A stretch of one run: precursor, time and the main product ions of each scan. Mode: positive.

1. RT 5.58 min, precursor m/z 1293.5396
**Major (above 30% of base peak)** 647.2733; 648.2767
**Moderate (5-30%)** 299.1396; 649.2787
**Minor (below 5%)** 300.1425; 441.1663; 443.1821

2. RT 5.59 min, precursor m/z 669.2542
**Major (above 30% of base peak)** 419.1626; 464.1580; 465.1656
**Moderate (5-30%)** 255.1093; 256.0839; 299.1414; 313.1523; 321.1212; 322.1294; 343.1311; 349.1163; 371.1213; 405.1419; 420.1681; 463.1482; 466.1650; 481.1262; 622.0261

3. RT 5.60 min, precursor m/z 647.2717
**Major (above 30% of base peak)** 299.1400
**Moderate (5-30%)** 190.0864; 205.0981; 255.1137; 300.1436; 301.1197; 313.1554; 327.1351; 441.1678; 443.1833; 647.2746
**Minor (below 5%)** 271.1084; 285.1238; 286.1316; 329.1507; 413.1711; 442.1720; 444.1865

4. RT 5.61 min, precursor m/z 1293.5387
**Major (above 30% of base peak)** 299.1366; 647.2773; 648.2738
**Moderate (5-30%)** 120.0811; 184.0709; 313.1547; 314.1649; 337.1178; 416.2096; 441.1641; 442.1695; 443.1827; 465.1664; 480.1611; 597.2716; 598.2746; 649.2762; 715.2669

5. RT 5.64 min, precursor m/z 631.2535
**Major (above 30% of base peak)** 299.1389; 313.1557
**Moderate (5-30%)** 255.1146; 271.1035; 283.1119; 285.1246; 287.1378; 300.1433; 301.1171; 311.1365; 314.1604; 315.1342; 377.1011
**Minor (below 5%)** 187.0840; 284.1230; 315.1025; 317.1516; 427.1544

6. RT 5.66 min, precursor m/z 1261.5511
**Major (above 30% of base peak)** 313.1546; 647.2716; 648.2766
**Moderate (5-30%)** 303.1376; 314.1548; 416.2163; 443.1809; 649.2762
**Minor (below 5%)** 248.1251; 299.1361; 315.1328; 441.1685; 669.2510

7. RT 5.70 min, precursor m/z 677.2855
**Major (above 30% of base peak)** 299.1404; 313.1553; 315.1331
**Moderate (5-30%)** 115.0384; 188.0710; 205.0970; 233.0909; 255.1136; 283.1070; 301.1262; 314.1554; 315.0992; 316.1413; 327.1708; 329.1154; 329.1490; 455.1817; 473.1905

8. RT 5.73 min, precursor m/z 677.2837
**Major (above 30% of base peak)** 313.1539
**Moderate (5-30%)** 188.0699; 233.0929; 255.1138; 299.1395; 314.1584; 315.1351; 329.1151; 329.1499; 455.1762; 473.1925; 527.2292
**Minor (below 5%)** 229.0974; 283.1077; 300.1450; 315.0995; 316.1424; 331.1279

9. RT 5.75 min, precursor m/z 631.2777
**Major (above 30% of base peak)** 299.1395; 313.1549
**Moderate (5-30%)** 243.1147; 255.1136; 283.1084; 285.1245; 300.1440; 301.1268; 311.1383; 314.1580; 315.1341; 317.1544
**Minor (below 5%)** 227.1232; 233.0930; 271.1430; 286.1286; 597.2693; 631.2764

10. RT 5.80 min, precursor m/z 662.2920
**Major (above 30% of base peak)** 299.1389
**Moderate (5-30%)** 188.0701; 190.0853; 205.0970; 255.1125; 283.1086; 300.1427; 301.1205; 313.1544; 315.0993; 315.1339; 327.1356; 329.1494; 455.1837; 457.1979; 662.2940
**Minor (below 5%)** 286.1326; 314.1573

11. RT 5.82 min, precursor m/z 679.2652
**Major (above 30% of base peak)** 313.1559; 329.1503
**Moderate (5-30%)** 115.0389; 188.0706; 233.0927; 255.1139; 299.1401; 300.1428; 301.1541; 314.1582; 315.0970; 315.1364; 329.1161; 330.1546; 455.1845; 543.2231
**Minor (below 5%)** 187.0856; 269.1293

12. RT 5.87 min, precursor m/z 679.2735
**Major (above 30% of base peak)** 188.0714; 313.1552; 315.0981; 329.1503
**Moderate (5-30%)** 233.0921; 255.1128; 269.1299; 283.1095; 284.1147; 297.1247; 299.1393; 301.1560; 314.1571; 315.1339; 316.1402; 330.1542; 455.1820; 473.1939

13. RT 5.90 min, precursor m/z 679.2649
**Major (above 30% of base peak)** 188.0707; 233.0919; 313.1544; 315.0982; 329.1496
**Moderate (5-30%)** 205.0972; 269.0932; 269.1287; 291.0973; 297.1257; 299.1403; 301.1554; 314.1575; 316.1006; 330.1528; 333.1099; 543.2236; 544.2198

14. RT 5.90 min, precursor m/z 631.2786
**Major (above 30% of base peak)** 255.1142; 283.1083; 299.1392; 313.1552
**Moderate (5-30%)** 239.1161; 241.0971; 256.1187; 271.1440; 284.1118; 300.1407; 301.1199; 311.1397; 314.1573; 315.1340; 316.1408; 327.1714; 441.1694; 631.2847

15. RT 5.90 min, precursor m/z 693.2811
**Major (above 30% of base peak)** 329.1148; 329.1500
**Moderate (5-30%)** 115.0375; 188.0714; 205.0967; 233.0920; 269.1291; 297.0866; 297.1231; 301.1552; 330.1205; 330.1524; 471.1776
**Minor (below 5%)** 141.0910; 255.1151; 269.0943; 305.1134; 347.1243

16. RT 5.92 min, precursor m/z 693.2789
**Major (above 30% of base peak)** 329.1151; 329.1497
**Moderate (5-30%)** 115.0395; 188.0708; 205.0974; 233.0923; 255.1131; 269.1289; 297.0933; 297.1233; 301.1548; 305.1135; 330.1180; 330.1526
**Minor (below 5%)** 141.0916; 215.1183; 269.0925; 347.1245

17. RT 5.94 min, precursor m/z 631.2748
**Major (above 30% of base peak)** 255.1095; 299.1389; 300.1391; 311.1414; 313.1562; 314.1628; 611.2845
**Moderate (5-30%)** 227.1173; 283.1066; 286.1314; 299.0836; 313.1210; 315.1324; 315.1569; 327.1724; 343.1054; 437.1832; 612.2894

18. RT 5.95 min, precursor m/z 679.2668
**Major (above 30% of base peak)** 313.1549; 315.0986; 329.1498
**Moderate (5-30%)** 187.0865; 188.0707; 205.0967; 233.0921; 255.1114; 269.0944; 297.1234; 299.1387; 301.1560; 314.1574; 316.1001; 329.1184; 330.1505; 479.1480; 543.2253

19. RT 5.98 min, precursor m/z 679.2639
**Major (above 30% of base peak)** 299.1398; 313.1547; 315.0987; 329.1500
**Moderate (5-30%)** 115.0384; 188.0706; 205.0967; 233.0922; 269.1273; 297.1223; 300.1427; 301.1559; 314.1596; 316.1022; 330.1524; 441.1665; 455.1835; 543.2255

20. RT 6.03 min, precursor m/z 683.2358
**Major (above 30% of base peak)** 254.0668; 479.1441; 683.2357
**Moderate (5-30%)** 211.0610; 255.0708; 335.1398; 336.1082; 336.1406; 351.1337; 478.1768; 480.1499; 623.2131
**Minor (below 5%)** 329.1511; 355.0968; 481.1537; 565.2053; 579.2224; 624.2231

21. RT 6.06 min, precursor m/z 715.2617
**Major (above 30% of base peak)** 715.2614
**Moderate (5-30%)** 173.0701; 213.0989; 252.0862; 254.0639; 309.1217; 325.1153; 327.1304; 351.1303; 353.1113; 493.1618; 511.1705; 512.1731; 523.1940; 637.2308
**Minor (below 5%)** 239.0773; 337.1162; 367.1260

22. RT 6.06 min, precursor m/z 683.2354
**Major (above 30% of base peak)** 254.0671; 479.1437; 683.2327
**Moderate (5-30%)** 211.0638; 255.0727; 330.1536; 335.1478; 336.1072; 337.1097; 351.1328; 480.1455; 623.2110
**Minor (below 5%)** 329.1434; 339.1319; 355.0993; 478.1633; 481.1354; 624.2234

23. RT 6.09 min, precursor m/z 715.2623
**Major (above 30% of base peak)** 511.1683; 715.2569
**Moderate (5-30%)** 173.0728; 184.0700; 213.0989; 252.0870; 299.1409; 309.1198; 325.1192; 327.1269; 351.1350; 353.1115; 354.1129; 391.1206; 493.1624; 494.1508; 512.1716; 637.2236

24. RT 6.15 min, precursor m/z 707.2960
**Major (above 30% of base peak)** 313.1552; 314.1578; 315.1355; 329.1522; 343.1244; 343.1662
**Moderate (5-30%)** 188.0707; 255.1136; 269.1265; 283.1071; 297.1238; 301.1579; 316.1399; 329.1173; 344.1295; 373.1570; 455.1855; 705.2999

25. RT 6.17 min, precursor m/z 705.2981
**Major (above 30% of base peak)** 313.1555; 315.1347; 343.1107
**Moderate (5-30%)** 255.1127; 256.1175; 269.1343; 283.1084; 284.1146; 314.1601; 316.1427; 329.1135; 329.1478; 342.1093; 343.1686; 373.1562; 455.1876; 515.1878; 705.2933

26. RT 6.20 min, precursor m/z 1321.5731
**Major (above 30% of base peak)** 313.1564; 661.2890; 662.2900
**Moderate (5-30%)** 184.0725; 314.1682; 315.1372; 329.1502; 416.2133; 455.1840; 457.1999; 479.1799; 663.2963
**Minor (below 5%)** 330.1564; 333.1057; 347.1546; 363.1602; 758.5775; 780.5538

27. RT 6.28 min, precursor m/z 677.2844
**Major (above 30% of base peak)** 313.1550
**Moderate (5-30%)** 188.0715; 205.0964; 233.0925; 247.1073; 255.1150; 314.1593; 315.0970; 327.1714; 329.1123; 329.1454; 343.1652; 469.1945; 527.2307; 675.3008
**Minor (below 5%)** 269.1302; 316.1369; 361.1389

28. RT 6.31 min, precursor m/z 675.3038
**Major (above 30% of base peak)** 313.1556; 327.1722
**Moderate (5-30%)** 184.0753; 205.0975; 229.0938; 233.0941; 247.1128; 255.1148; 314.1613; 315.1002; 315.1378; 328.1751; 329.1151; 329.1467; 343.1573; 441.2012; 469.1975; 675.3052

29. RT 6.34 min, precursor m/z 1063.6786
**Major (above 30% of base peak)** 104.1076; 184.0742; 520.3425; 544.3428
**Moderate (5-30%)** 185.0756; 483.2509; 502.3335; 521.3447; 522.3511; 542.3255; 543.3326; 545.3434; 546.3480; 1063.6820
**Minor (below 5%)** 484.2477; 526.3381; 534.3559; 545.2842

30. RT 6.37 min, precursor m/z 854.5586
**Major (above 30% of base peak)** 483.2509; 542.3249
**Moderate (5-30%)** 104.1076; 146.9822; 338.2833; 453.3038; 483.1943; 484.2579; 542.2728; 543.3254; 544.3297
**Minor (below 5%)** 86.0970; 87.0944; 105.1127; 184.0732; 313.1550; 369.1957; 721.2198

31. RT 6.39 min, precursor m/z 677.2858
**Major (above 30% of base peak)** 313.1573
**Moderate (5-30%)** 188.0729; 247.1091; 255.1124; 283.1062; 314.1606; 315.0996; 315.1375; 316.1440; 327.1712; 329.1152; 330.1184; 345.1479; 347.1261; 373.1414; 469.1959; 527.2339; 545.2423

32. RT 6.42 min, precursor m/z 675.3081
**Major (above 30% of base peak)** 313.1564
**Moderate (5-30%)** 190.0866; 205.0972; 255.1151; 314.1607; 315.1381; 327.1726; 341.1497; 469.1996; 470.2023; 471.2162; 675.3068
**Minor (below 5%)** 283.1089; 300.1472; 328.1752; 329.1134; 345.1469; 441.2053

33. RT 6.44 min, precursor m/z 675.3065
**Major (above 30% of base peak)** 313.1563; 327.1715; 675.3054
**Moderate (5-30%)** 190.0873; 205.0977; 255.1135; 283.1111; 314.1608; 315.1384; 328.1754; 329.1530; 341.1497; 441.2031; 469.1981; 470.2016; 471.2150
**Minor (below 5%)** 229.0981; 355.1661

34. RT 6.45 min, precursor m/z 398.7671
**Major (above 30% of base peak)** 337.2068
**Moderate (5-30%)** 86.0972; 124.9978; 133.9717; 163.0200; 165.0078; 181.0265; 184.0720; 313.2073; 319.1924; 331.2132; 337.1691; 338.2115; 339.2219; 341.2302; 355.2134
**Minor (below 5%)** 90.9969; 357.2328

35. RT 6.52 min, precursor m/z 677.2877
**Major (above 30% of base peak)** 313.1570
**Moderate (5-30%)** 314.1606; 315.1389; 329.1155
**Minor (below 5%)** 184.0728; 187.0870; 188.0757; 205.0979; 229.0982; 233.0927; 255.1164; 297.0897; 301.1201; 305.1136; 315.1017; 330.1199; 527.2398; 675.3049

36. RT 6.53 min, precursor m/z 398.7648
**Major (above 30% of base peak)** 337.2076
**Moderate (5-30%)** 121.1033; 125.0012; 163.0134; 181.0338; 184.0754; 313.2057; 319.1978; 321.2058; 331.2181; 332.2172; 338.2117; 339.2128; 355.2086
**Minor (below 5%)** 320.1904; 356.2204; 357.2403; 379.3150

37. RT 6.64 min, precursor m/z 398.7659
**Major (above 30% of base peak)** 319.1953; 337.2070
**Moderate (5-30%)** 124.9995; 163.0167; 184.0763; 198.9705; 199.0730; 313.2021; 321.2068; 331.2148; 338.2106; 339.2202; 341.1996; 355.2167
**Minor (below 5%)** 181.0209; 216.9784; 336.2246; 357.2289

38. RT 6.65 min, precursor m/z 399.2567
**Major (above 30% of base peak)** 337.2073
**Moderate (5-30%)** 119.0846; 125.0008; 163.0160; 181.0242; 184.0737; 283.2655; 313.2045; 319.1968; 331.2178; 332.2231; 338.2102; 339.2188; 355.2186; 357.2372
**Minor (below 5%)** 166.0600; 199.0443; 216.9781

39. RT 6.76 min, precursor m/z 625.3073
**Major (above 30% of base peak)** 622.0347; 623.0389
**Moderate (5-30%)** 311.1404; 313.1575; 325.1568; 540.0104; 541.0140; 558.0201; 625.3059
**Minor (below 5%)** 297.1256; 312.1428; 326.1615; 393.9709; 413.9833; 455.9938; 475.9997; 477.9942; 559.0236

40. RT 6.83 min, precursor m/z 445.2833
**Major (above 30% of base peak)** 149.0598; 151.0774; 167.0707; 169.0515; 195.0656; 223.0604
**Moderate (5-30%)** 121.0664; 123.0807; 141.0548; 169.0862; 177.0573; 179.0717; 196.0715; 197.0802; 213.0762; 221.0437; 241.0714; 337.2063

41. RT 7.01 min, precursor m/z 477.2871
**Major (above 30% of base peak)** 477.2878
**Moderate (5-30%)** 135.0820; 161.0610
**Minor (below 5%)** 97.1016; 105.0713; 163.0160; 171.1155; 184.0806; 185.0389; 299.1367; 337.1970; 343.1993; 391.1680; 423.1997

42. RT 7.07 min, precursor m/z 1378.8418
**Major (above 30% of base peak)** 184.0738; 721.4850; 780.5590; 781.5598; 782.5695
**Moderate (5-30%)** 86.0965; 146.9822; 597.4885; 598.4820; 722.4891; 723.4805; 758.5683; 783.5703
**Minor (below 5%)** 185.0766; 599.5070; 724.5194; 781.4768; 784.5756

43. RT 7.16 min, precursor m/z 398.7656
**Major (above 30% of base peak)** 163.0164; 337.2064
**Moderate (5-30%)** 124.9993; 181.0260; 184.0741; 216.9823; 313.2076; 319.1957; 331.2198; 338.2105; 339.2237; 355.2130; 357.2331
**Minor (below 5%)** 115.9655; 314.2062; 321.2101; 332.2165; 341.1940

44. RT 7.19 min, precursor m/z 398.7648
**Major (above 30% of base peak)** 337.2054
**Moderate (5-30%)** 86.0949; 125.0032; 163.0177; 184.0734; 216.9815; 313.2099; 319.1968; 320.2086; 331.2158; 332.2262; 335.2111; 338.2126; 339.2249; 355.2146; 357.2351
**Minor (below 5%)** 224.1108; 361.2263

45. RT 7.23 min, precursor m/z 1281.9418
**Major (above 30% of base peak)** 184.0744; 524.3756
**Moderate (5-30%)** 525.3799; 758.5773; 759.5794; 760.5931; 1281.9460
**Minor (below 5%)** 104.1081; 185.0783; 506.3675; 761.5945; 780.5609

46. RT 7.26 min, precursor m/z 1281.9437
**Major (above 30% of base peak)** 184.0744; 524.3759
**Moderate (5-30%)** 185.0773; 525.3777; 758.5749; 759.5782; 760.5932; 1281.9556
**Minor (below 5%)** 104.1073; 198.0905; 506.3670; 526.3790; 759.5277; 761.5927; 780.5582; 781.5673

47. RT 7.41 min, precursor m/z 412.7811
**Major (above 30% of base peak)** 337.2082
**Moderate (5-30%)** 86.0987; 125.0018; 163.0112; 173.0442; 184.0750; 202.9590; 217.0112; 269.1994; 313.2091; 319.1960; 323.2200; 338.2108; 339.2245; 355.2200; 359.2516; 360.2262
**Minor (below 5%)** 343.1969

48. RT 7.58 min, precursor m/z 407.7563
**Major (above 30% of base peak)** 184.0742
**Moderate (5-30%)** 104.1103; 124.9999; 157.0139; 163.0176; 167.0427; 174.9902; 176.9818; 181.0256; 189.0055; 203.0207; 225.0438; 262.2538; 264.2709; 283.2697; 333.1517; 334.1750; 335.1689

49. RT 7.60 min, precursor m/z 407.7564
**Major (above 30% of base peak)** 163.0148; 184.0739
**Moderate (5-30%)** 86.0953; 124.9991; 142.9792; 142.9976; 154.9985; 170.9966; 181.0243; 185.0142; 189.0070; 191.0053; 199.0332; 201.0081; 264.2724; 265.2726; 334.1704; 335.1753

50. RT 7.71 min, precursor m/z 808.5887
**Major (above 30% of base peak)** 184.0737
**Moderate (5-30%)** 146.9822; 603.5380; 625.5196; 626.5229; 749.5143; 808.5889
**Minor (below 5%)** 185.0769; 604.5419; 750.5172

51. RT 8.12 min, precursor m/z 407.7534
**Major (above 30% of base peak)** 184.0736
**Moderate (5-30%)** 102.0940; 125.0004; 131.0023; 140.9855; 163.0170; 167.0349; 170.9925; 174.9913; 185.0802; 189.0072; 239.0569; 262.2495; 264.2687; 265.2716; 334.1692; 337.1784
**Minor (below 5%)** 143.0023

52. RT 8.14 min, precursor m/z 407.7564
**Major (above 30% of base peak)** 184.0732
**Moderate (5-30%)** 125.0011; 132.9945; 140.9857; 143.0027; 149.0116; 163.0143; 170.9978; 174.9867; 181.0237; 184.0331; 185.0109; 187.0035; 189.0058; 191.0045; 262.2566; 264.2721; 334.1696

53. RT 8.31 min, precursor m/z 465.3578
**Major (above 30% of base peak)** 465.3552
**Moderate (5-30%)** 225.0417; 321.2424; 339.2191
**Minor (below 5%)** 317.2527; 319.8007; 340.2166; 357.2487

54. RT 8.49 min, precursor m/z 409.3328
**Major (above 30% of base peak)** 177.0915; 184.0736
**Moderate (5-30%)** 86.0969; 125.0000; 151.0763; 159.1185; 161.0962; 163.0145; 163.0761; 165.0919; 173.0960; 174.9897; 178.0944; 189.0073; 191.1076; 219.1389; 229.1646; 264.2690

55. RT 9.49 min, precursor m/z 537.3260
**Major (above 30% of base peak)** 253.0434; 282.2789; 309.1053; 365.1687; 366.1743
**Moderate (5-30%)** 147.1152; 254.0453; 256.2638; 264.2623; 271.0539; 283.2827; 284.2950; 310.1082; 363.1645; 421.2300; 499.2816
**Minor (below 5%)** 365.1288; 383.1803

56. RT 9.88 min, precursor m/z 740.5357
**Major (above 30% of base peak)** 184.0735; 599.5031
**Moderate (5-30%)** 121.1026; 131.0877; 313.2707; 314.2750; 343.2648; 361.2737; 415.0537; 600.5095
**Minor (below 5%)** 601.5193

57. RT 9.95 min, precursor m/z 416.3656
**Major (above 30% of base peak)** 151.0762
**Moderate (5-30%)** 106.0641; 149.0947; 150.0687; 152.0793; 163.0756; 163.1071; 177.0931; 191.1085; 192.1083; 416.3611
**Minor (below 5%)** 123.0377; 164.0882

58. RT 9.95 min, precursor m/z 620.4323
**Major (above 30% of base peak)** 477.9926; 540.0082; 558.0197
**Moderate (5-30%)** 289.9442; 329.9585; 331.9544; 351.9640; 393.9696; 413.9804; 415.9755; 451.3507; 452.3636; 455.9897; 457.9857; 475.9955; 541.0157; 620.4288
**Minor (below 5%)** 333.9485

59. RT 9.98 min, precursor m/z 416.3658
**Major (above 30% of base peak)** 151.0756
**Moderate (5-30%)** 150.0686; 152.0770; 191.1053; 416.3627
**Minor (below 5%)** 122.0690; 135.0867; 139.0775; 164.0814; 176.0831; 177.0953

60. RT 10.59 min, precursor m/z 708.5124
**Major (above 30% of base peak)** 495.2681; 551.3326; 552.3350; 607.3948; 663.4581
**Moderate (5-30%)** 383.1501; 439.2031; 440.2029; 496.2715; 497.2722; 551.2023; 553.3376; 608.3906; 609.3987; 664.4467; 665.4708
**Minor (below 5%)** 551.2635; 687.4556

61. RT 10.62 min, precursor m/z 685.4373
**Major (above 30% of base peak)** 685.4359

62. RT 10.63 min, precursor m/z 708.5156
**Major (above 30% of base peak)** 495.2657; 551.3301; 552.3348; 607.3936; 608.3932; 663.4561
**Moderate (5-30%)** 439.2018; 440.2147; 495.1924; 496.2699; 553.3447; 609.4019; 664.4581
**Minor (below 5%)** 383.1352; 553.2985; 607.3114; 665.4585; 666.4723

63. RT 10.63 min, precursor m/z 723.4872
**Major (above 30% of base peak)** 495.2665; 551.3305; 607.3925; 685.4370
**Moderate (5-30%)** 439.2059; 496.2748; 552.3328; 553.3373; 608.3917; 609.4036; 663.4567; 664.4564; 686.4423
**Minor (below 5%)** 440.2086; 497.2728; 665.4619; 685.3464

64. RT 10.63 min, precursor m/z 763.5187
**Major (above 30% of base peak)** 101.0691; 184.0730
**Moderate (5-30%)** 102.0718; 185.0751; 761.5852

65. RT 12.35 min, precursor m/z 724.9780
**Major (above 30% of base peak)** 701.9601; 703.9593
**Moderate (5-30%)** 582.0192; 602.0248; 637.9471; 681.9575; 683.9474; 685.9575; 701.8760; 702.9638; 711.9538; 713.9596; 724.9701
**Minor (below 5%)** 560.9958; 663.9598; 665.9396; 684.9472; 704.9626

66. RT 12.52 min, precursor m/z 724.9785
**Major (above 30% of base peak)** 701.9586; 703.9612
**Moderate (5-30%)** 582.0133; 602.0449; 637.9507; 681.9543; 683.9539; 685.9537; 702.9609; 704.9581; 711.9547; 712.9631; 713.9532
**Minor (below 5%)** 622.0242; 639.9496; 682.9644; 684.9602; 711.8785

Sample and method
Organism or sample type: Homo sapiens
Mass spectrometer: maXis
Run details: material: plasma
Data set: S aureus infection biomarkers
